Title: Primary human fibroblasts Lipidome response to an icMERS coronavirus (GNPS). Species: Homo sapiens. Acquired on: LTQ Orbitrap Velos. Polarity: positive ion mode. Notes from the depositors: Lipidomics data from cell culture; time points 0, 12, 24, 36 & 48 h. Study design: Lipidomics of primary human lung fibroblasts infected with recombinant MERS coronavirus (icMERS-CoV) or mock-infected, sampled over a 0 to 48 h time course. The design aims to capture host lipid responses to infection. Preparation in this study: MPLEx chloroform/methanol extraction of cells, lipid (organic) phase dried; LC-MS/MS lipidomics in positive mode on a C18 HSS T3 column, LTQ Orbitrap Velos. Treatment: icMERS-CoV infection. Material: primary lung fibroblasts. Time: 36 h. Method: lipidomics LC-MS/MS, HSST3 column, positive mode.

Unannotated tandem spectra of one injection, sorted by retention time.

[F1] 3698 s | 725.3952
large, 10-100%	351.3397; 708.4529; 333.3499; 340.0271; 707.8413
small, 0-10%	707.0424; 351.9774; 364.3237; 594.6779

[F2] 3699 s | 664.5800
large, 10-100%	608.5249; 647.7011; 607.5005; 552.4616
small, 0-10%	629.6515; 342.3900; 646.7803; 609.2500; 343.3904; 341.3874; 551.4673; 288.2689

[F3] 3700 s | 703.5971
large, 10-100%	685.7278; 184.0056; 365.2892; 364.3091; 647.5658; 686.6990; 684.7850; 340.3966; 339.2933
small, 0-10%	643.5847; 667.8933; 645.7273; 351.4044; 390.3217; 392.3969; 671.6979; 391.3989; 642.6539; 363.6946; 644.5372; 393.3654; 503.5774; 694.2704; 666.9208; 660.8339; 589.7175; 629.6987; 668.7645; 366.1638; 615.6586; 673.8056; 674.8633; 437.1509; 504.4368; 658.8270; 646.6931

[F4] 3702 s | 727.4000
large, 10-100%	351.4335; 710.4796; 352.4329; 709.5917; 353.4279; 333.3840; 708.8558; 340.0792; 334.4048; 342.0837; 341.1775
small, 0-10%	670.0946; 683.8398; 667.6970; 236.2940; 666.6743; 235.2625; 222.2427; 350.2870; 671.7719; 453.4574; 391.3856; 347.3196

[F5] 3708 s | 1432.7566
large, 10-100%	1415.3920; 1354.4177; 1414.4377; 1426.2341; 782.8147; 1332.9720; 1171.2690; 481.3503; 541.5874; 457.3525; 830.1908; 961.3605; 1318.2766; 535.5190; 702.7218; 886.9557; 772.6802; 389.3094; 1383.4294; 1347.4105; 1403.4738; 636.1701
small, 0-10%	1387.2094; 938.0505; 963.0200; 813.7019; 1430.3721; 1300.6337; 624.6394; 1372.3220; 1177.7313; 651.9390; 1106.1307; 968.5297; 1254.8452; 715.5181

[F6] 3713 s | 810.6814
large, 10-100%	184.0727; 627.5901; 146.9812; 751.5881
small, 0-10%	810.6725; 605.5468; 626.5818; 124.9994; 751.4818; 207.9975; 185.0764

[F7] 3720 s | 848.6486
large, 10-100%	184.0537; 707.7277; 789.7511
small, 0-10%	830.8982; 663.8888; 552.5212; 789.0570; 831.8400; 805.7991; 538.6249; 790.8491; 813.9143; 829.8663; 708.7133; 185.1005; 705.5623; 716.9302; 665.6405; 661.7243; 536.6014

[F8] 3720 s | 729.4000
large, 10-100%	711.6396; 712.5043; 353.4010; 352.3977; 710.8589; 351.4248; 342.0376; 390.4753; 669.7296; 710.1598; 340.1697; 343.0422; 333.4135
small, 0-10%	339.2261; 392.3803; 685.7430; 391.3650; 671.6705; 697.8525; 672.7240; 655.7086; 693.9421; 670.7405; 668.8433; 238.1037; 686.8367; 344.0762; 627.8030; 552.7438; 395.4810; 597.9114; 336.3961; 341.1938; 667.7611; 657.6581; 232.2483

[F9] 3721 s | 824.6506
large, 10-100%	683.7085; 184.0174; 765.6782
small, 0-10%	641.7256; 806.8232; 764.7394; 684.5410; 185.0980; 781.6747; 766.6556; 639.6740; 538.6257; 807.7085; 795.3126

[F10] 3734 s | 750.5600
large, 10-100%	184.0726; 185.0761; 626.5815
small, 0-10%	186.0768; 371.0453; 124.9994; 146.9811; 372.0477; 104.1065

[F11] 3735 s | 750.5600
large, 10-100%	184.0532; 626.6937; 185.0484; 390.3115; 732.7444; 364.2997; 371.0831; 392.4033
small, 0-10%	387.3879; 186.0490; 372.0983; 361.3469; 365.3914; 609.7503; 731.7845; 359.2461; 733.8250; 707.7185; 691.6281; 720.5326; 518.7993; 478.6724; 604.7561; 366.4128; 565.6997; 718.6984; 580.7367; 690.8207; 661.5808; 690.0155; 663.5687; 465.4506; 694.8145; 692.7532; 649.7382

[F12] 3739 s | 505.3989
large, 10-100%	487.5836; 151.0834; 469.5406
small, 0-10%	421.4153; 281.1816; 486.6828; 337.3533; 403.4530; 125.0653; 137.0771; 435.5245; 283.1640; 496.9485; 193.1993; 123.0534; 416.9533; 179.1621; 361.3853; 449.5234; 253.1342; 431.5184; 463.6631; 111.1459; 207.1959; 295.3221; 461.6768; 235.2195; 169.1000; 301.3308; 459.5333; 165.0983; 343.0963; 211.2359; 153.0529; 391.4132; 180.9636

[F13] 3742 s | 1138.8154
large, 10-100%	1121.0366; 1079.0775; 1107.1843; 534.4382; 1051.0975; 812.7166; 1007.2606; 1122.3058; 527.4553; 778.9674; 1063.1664; 636.3735; 923.0262; 927.1731; 995.9717; 973.1981; 905.9462; 1056.8226; 699.6665; 976.9866; 287.1579; 984.2111; 688.7089; 1109.9713; 605.8593; 623.7014; 743.0140; 490.3672; 848.7039; 698.7496; 949.1995; 297.3258; 825.8456; 498.7716; 1077.4335
small, 0-10%	1104.0560

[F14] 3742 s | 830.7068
large, 10-100%	184.0725; 185.0761; 186.0767
small, 0-10%	164.0076; 787.5559; 120.9657; 647.4985; 689.5790; 124.9991; 519.2843; 307.2991; 146.9815; 650.6353; 812.7987; 667.5921; 311.2948; 187.0806; 95.0855; 771.5033

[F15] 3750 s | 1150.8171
large, 10-100%	1133.3818; 548.5553; 997.2682; 782.9761; 524.4648; 732.8994; 1091.2460; 501.4948; 1037.0259; 1017.1624; 547.4655; 1115.0614; 494.4529; 937.0028; 697.7931; 1049.1473; 766.7041; 1019.9949; 1047.1420; 573.3624; 879.7103; 1066.1569; 844.8010; 808.0620; 1117.2538; 846.4847; 946.8250; 962.7703; 1107.4877; 675.7209; 1039.0779; 945.0005; 502.5247; 853.5909; 948.4923; 792.9044

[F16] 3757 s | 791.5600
large, 10-100%	606.6703; 184.0461; 185.0209
small, 0-10%	605.7050; 773.7834; 667.7052; 650.6714; 186.0477; 748.6709; 732.5133; 761.5729; 774.8380; 607.6393

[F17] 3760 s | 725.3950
large, 10-100%	351.4081; 708.2550; 333.3832; 340.0793
small, 0-10%	364.3802; 706.7810; 666.7075; 669.7614; 365.3110; 627.7539; 708.9836; 681.6617; 600.7518; 594.6924; 601.7427; 669.0680; 263.3087; 361.4274; 651.6631; 352.1588; 682.7651; 689.8838; 665.7800; 237.2645; 362.3441

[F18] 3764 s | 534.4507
large, 10-100%	516.5820; 517.5894; 284.3378
small, 0-10%	506.6893; 476.6801; 498.8132; 296.3594; 492.6942; 478.5788; 474.5795; 475.6908; 490.6656; 460.7397; 502.7003; 422.4769; 501.9985; 458.4587; 447.5023; 491.4868; 339.3066; 348.3700; 282.2913; 366.4079; 264.2073; 436.5237; 175.2010; 125.1451; 401.8865; 472.8932; 250.2968; 240.2252; 253.1910; 123.0472; 499.7292; 329.0679; 365.6697

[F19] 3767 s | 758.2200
large, 10-100%	184.0729; 299.0611; 359.0278; 415.0357; 281.0506; 355.0692; 149.0446; 221.0837; 341.0171; 429.0879; 225.0424; 239.0943; 167.0551; 503.1063
small, 0-10%	344.9756; 285.0090; 475.0023; 295.1024; 367.3198; 300.0616; 416.0374; 223.0630; 360.0282; 326.9647; 356.0695; 400.9842; 282.0506; 147.0653; 430.0895; 418.9944; 207.0312; 460.9493; 342.0177; 313.1124; 124.9997; 283.0294

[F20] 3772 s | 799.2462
large, 10-100%	184.1246; 659.7384; 741.6625; 781.9254; 740.6957; 782.8984; 757.7896; 740.0485; 756.8623
small, 0-10%	548.4269; 185.1380; 743.1145; 763.8358; 617.7318; 660.5458; 547.4854; 765.0010; 623.9066; 765.6974; 751.7474; 755.9874; 507.4529; 616.7002; 783.9440; 706.6626; 770.6895; 688.6238; 768.8048; 637.6334; 746.8086; 563.6689; 544.9132; 389.3997; 577.8155; 754.8938; 510.4933

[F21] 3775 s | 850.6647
large, 10-100%	791.7518; 184.0311; 709.7119; 790.7460; 667.6918; 763.5725
small, 0-10%	832.9833; 832.2567; 792.8184; 184.8381; 538.5409; 246.1895; 665.4921; 815.9730; 668.6522; 833.9431; 710.5160; 807.6976

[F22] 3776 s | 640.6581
large, 10-100%	622.7899; 296.3539; 538.6906; 552.7125; 524.6577; 566.6899; 510.6199
small, 0-10%	440.5244; 496.6051; 580.7427; 454.5563; 426.5211; 604.7922; 468.5731; 623.6546; 594.7646; 312.3721; 520.6992; 299.3651; 522.6769; 508.6090; 536.6910; 340.4147; 368.4542; 606.8010; 480.5432; 621.8486; 283.3142; 534.6868; 298.3587; 384.4401; 270.3032; 550.6969; 578.7963; 311.3415; 466.6574

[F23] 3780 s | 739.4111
large, 10-100%	365.4008; 722.2717; 347.3981; 340.0541; 370.4520
small, 0-10%	720.9745; 683.7163; 679.7849; 681.8662; 614.4051; 379.3158; 720.2034; 723.1339; 378.4544; 366.2261; 695.6470; 680.8079; 682.6484; 608.8608; 363.9815; 598.7839

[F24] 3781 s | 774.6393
large, 10-100%	184.0031; 633.6671
small, 0-10%	756.8145; 731.6293; 390.3002; 184.8107; 755.8341; 714.7585; 510.4679; 715.7543; 757.7688; 738.8204

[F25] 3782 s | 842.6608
large, 10-100%	184.0071; 783.6791; 824.8884; 657.6837
small, 0-10%	782.7784; 784.8560; 757.7253; 825.8527; 799.7075; 184.8651; 779.4568; 823.9609; 701.8127; 754.8053; 762.5670; 578.4984; 807.0138; 504.4400; 659.6479; 655.6091; 558.4433; 656.8050; 755.7159; 522.3079; 588.7324; 768.5834; 781.8999

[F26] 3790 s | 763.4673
large, 10-100%	407.4492; 184.0989; 389.4811; 746.5958; 322.0817; 745.9581
small, 0-10%	283.1004; 506.2532; 507.2554; 284.1443; 508.2138; 578.7273; 185.0094; 432.1920; 282.1058; 744.7130; 431.1901; 505.3116; 281.1131; 433.2445; 504.4075; 434.2528; 286.1493; 285.1033; 185.9556; 343.2296; 344.1195; 430.3360; 408.3328; 358.1771; 319.3058; 478.3562

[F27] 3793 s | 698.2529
large, 10-100%	221.0836; 225.0422; 239.0941; 149.0444; 299.0609; 295.1022; 281.0503; 369.1208; 167.0549; 355.0688
small, 0-10%	311.2936; 313.1129; 312.2968; 207.0313; 227.0214; 359.0276; 209.0110; 147.0651; 285.0087; 415.0350; 341.0176; 223.0628

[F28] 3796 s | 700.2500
large, 10-100%	221.0836; 225.0422; 149.0445; 239.0941; 299.0609; 223.0801; 295.1023; 227.0384; 167.0550; 222.0841; 301.0580; 226.0423; 281.0504; 241.0908; 240.0945; 297.0999; 300.0618; 151.0411; 283.0477; 296.1032; 371.1189; 369.1208; 282.0509
small, 0-10%	150.0432; 370.1217; 357.0666; 207.0312; 355.0682; 313.1130; 169.0512; 356.0701; 209.0108; 147.0650; 168.0541; 315.1105; 314.1138

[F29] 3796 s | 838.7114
large, 10-100%	184.0727; 146.9812
small, 0-10%	655.6196; 124.9996; 773.5375; 185.0766; 633.5768; 521.2588; 264.2661; 95.0853; 654.6096; 186.0768; 109.1010

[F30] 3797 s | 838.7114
large, 10-100%	779.7383; 791.7090; 820.8239; 653.6266; 655.7262; 697.7440; 184.0535; 761.6442
small, 0-10%	778.8138; 658.7360; 821.7960; 780.8278; 773.7488; 803.8639; 676.8085; 795.8521; 468.5167; 757.7095; 726.8865; 526.5464; 789.9584

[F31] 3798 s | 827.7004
large, 10-100%	184.0467; 809.8646; 686.7411; 768.6467
small, 0-10%	767.7279; 809.1560; 685.7654; 771.7013; 575.4894; 810.6691; 769.7125; 739.8741; 185.1300; 589.6012; 715.5674; 797.3782; 791.7551

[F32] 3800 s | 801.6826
large, 10-100%	184.0389; 784.7954; 184.9894
small, 0-10%	785.6548; 661.7861; 759.7324; 742.7251

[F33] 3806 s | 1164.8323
large, 10-100%	1147.2258; 1133.1902; 1147.9233; 879.0879; 311.3506; 1121.1746; 1106.2429; 1071.3661; 1107.1495; 1087.9930; 492.4511; 872.9570; 316.2553; 1129.1591; 510.5194; 831.0406; 812.8815; 1091.1014; 996.2467; 562.5667; 841.7826; 846.8103
small, 0-10%	876.9731; 1053.1271; 955.5001; 544.4916; 624.7784; 643.7175; 898.8882; 988.1709; 555.4341; 1130.3247; 935.1233; 514.5121; 627.5905; 585.4649

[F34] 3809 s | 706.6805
large, 10-100%	580.4838; 579.4660; 648.7671; 184.0842; 688.7999; 630.7704; 565.6569; 689.7703; 687.8011; 648.0425
small, 0-10%	671.9288; 454.3323; 649.7035; 646.8042; 601.6881; 674.7583; 409.4953; 671.2095; 453.5194; 617.9758; 581.4073; 650.5581; 659.8640; 521.6227; 520.5716; 660.7272; 407.4472; 394.3885; 658.9495; 476.6912; 185.1821; 619.8187; 211.2376; 645.8237; 643.6583; 563.0127

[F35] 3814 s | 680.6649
large, 10-100%	662.7687; 622.6655; 663.6207; 593.8314; 604.7958; 624.5630; 661.7665; 644.7487; 645.8067; 383.4373
small, 0-10%	620.7345; 454.6671; 463.5432; 575.6688; 408.4233; 607.7680; 606.7724; 593.0712; 407.4074; 568.4153; 623.5375; 409.3231; 636.8079; 627.7528; 586.6387; 311.3522; 664.5654; 549.6575; 617.7515; 642.8386; 648.6125; 606.1033; 579.1901; 379.4161; 378.2260; 649.7816

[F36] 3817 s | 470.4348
large, 10-100%	470.5520; 469.8496

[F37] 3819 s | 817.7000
large, 10-100%	184.0500; 799.7770; 185.0174
small, 0-10%	186.0002; 309.2362; 800.7776

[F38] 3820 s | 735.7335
large, 10-100%	184.0598; 594.6976; 717.8311; 648.7810; 185.0497; 718.8285; 630.7853; 716.9675
small, 0-10%	677.8677; 699.6914; 675.7262; 700.7644; 593.7837; 550.7496; 661.6720; 703.6888; 676.8258; 675.0212; 657.8828; 689.7368; 617.7313; 507.5062; 479.4093; 550.0143; 255.2120; 647.7356; 693.6978; 595.6613; 523.5417; 679.6265; 578.6323; 478.4904; 618.6401; 658.7610; 707.8171; 673.7449

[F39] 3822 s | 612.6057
large, 10-100%	264.3148; 357.1487
small, 0-10%	594.7844; 264.9379; 355.1579; 356.1889; 595.7098; 593.7621; 247.3121

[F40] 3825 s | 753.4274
large, 10-100%	379.4332; 736.3289; 361.4050; 340.0305
small, 0-10%	697.6362; 735.0491; 393.4063; 392.3662; 362.3055; 265.2932
